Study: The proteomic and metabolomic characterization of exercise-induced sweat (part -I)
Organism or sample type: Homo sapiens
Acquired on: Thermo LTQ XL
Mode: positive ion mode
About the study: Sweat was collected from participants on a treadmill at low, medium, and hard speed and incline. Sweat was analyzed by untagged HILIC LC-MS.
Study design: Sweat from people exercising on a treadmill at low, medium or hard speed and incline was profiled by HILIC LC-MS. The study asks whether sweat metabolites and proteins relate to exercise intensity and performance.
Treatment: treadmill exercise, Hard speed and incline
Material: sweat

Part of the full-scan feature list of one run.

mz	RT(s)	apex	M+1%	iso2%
74.060	3	1.6e5	-	-
90.055	5	1.4e5	-	-
195.123	8	1.4e5	-	-
217.104	11	1.6e5	-	-
186.873	14	1.6e5	-	-
217.104	16	1.6e5	-	-
124.087	18	1.6e5	-	-
217.105	21	1.6e5	-	-
186.867	22	1.5e5	-	-
124.087	24	1.5e5	-	-
195.122	27	1.6e5	-	-
217.105	28	1.4e5	-	-
90.055	30	1.5e5	-	-
87.092	32	1.4e5	-	-
372.242	33	1.9e5	-	-
416.267	33	1.7e5	-	-
350.325	34	2.9e5	-	-
366.320	34	4.0e5	-	-
322.295	34	3.9e5	-	-
105.042	34	5.5e5	-	-
163.132	34	2.5e5	-	-
338.253	35	8.6e5	20	-
321.226	35	3.4e5	-	-
382.280	35	7.7e5	18	-
470.331	35	5.4e5	-	-
426.307	35	5.0e5	-	-
442.337	35	8.8e5	24	-
500.378	35	7.0e5	-	-
514.357	35	4.3e5	-	-
207.159	35	3.1e5	-	-
224.185	35	2.1e5	-	-
389.252	36	2.9e5	-	-
432.239	36	1.7e5	-	-
384.295	36	6.7e5	-	-
238.120	36	3.8e5	-	-
367.269	36	1.8e5	-	-
309.227	36	6.1e5	-	-
326.254	36	5.0e5	-	-
273.167	36	2.9e5	-	-
268.212	36	2.0e5	-	-
251.185	36	1.2e6	-	-
314.218	37	1.7e5	-	-
358.243	37	1.6e5	-	-
218.108	39	1.7e5	-	-
300.202	39	9.0e6	13	-
432.280	39	4.2e6	21	-
283.175	39	2.8e6	11	-
388.393	39	2.5e6	27	-
423.274	39	6.3e5	-	-
445.288	39	6.0e5	49	-
277.105	39	5.7e5	-	-
437.232	39	3.1e5	-	-
321.131	39	2.6e5	-	-
233.078	39	2.2e5	-	-
332.331	39	1.9e5	-	-
256.175	39	9.1e6	12	-
239.149	39	8.8e6	12	-
344.227	39	5.5e6	16	-
388.254	39	4.9e6	19	-
261.131	39	4.3e6	11	-
476.305	39	2.9e6	24	-
520.332	39	1.9e6	26	-
284.331	39	1.6e6	15	-
305.157	39	1.3e6	-	-
327.201	39	5.9e5	-	-
467.300	39	5.1e5	-	-
349.183	39	3.3e5	-	-
393.209	39	3.1e5	-	-
368.424	39	2.4e5	-	-
195.123	39	7.1e6	9	-
212.149	39	3.1e6	9	-
217.104	39	2.3e6	-	-
284.207	39	1.8e6	12	-
489.312	39	3.3e5	-	-
144.982	39	3.1e5	-	-
372.346	39	2.4e5	-	-
270.192	40	1.6e5	-	-
130.159	40	1.6e6	-	-
271.181	40	4.2e5	-	-
100.075	40	2.0e5	-	-
240.181	40	1.0e6	-	-
328.232	40	4.5e5	-	-
107.967	41	2.0e5	-	-
277.105	43	1.3e5	-	-
186.875	46	1.4e5	-	-
121.039	47	9.1e5	-	-
139.050	47	9.1e6	7	-
144.982	47	1.5e5	-	-
116.070	51	1.8e5	-	-
186.871	52	1.8e5	-	-
121.072	53	4.9e5	-	-
427.160	54	1.9e5	-	-
64.016	54	1.3e7	2	-
105.042	54	2.3e6	-	-
79.989	54	1.4e6	-	-
409.151	54	2.1e5	-	-
102.066	54	2.6e5	-	-
83.021	54	1.4e5	-	-
61.039	54	7.3e6	-	-
78.066	54	5.1e5	-	-
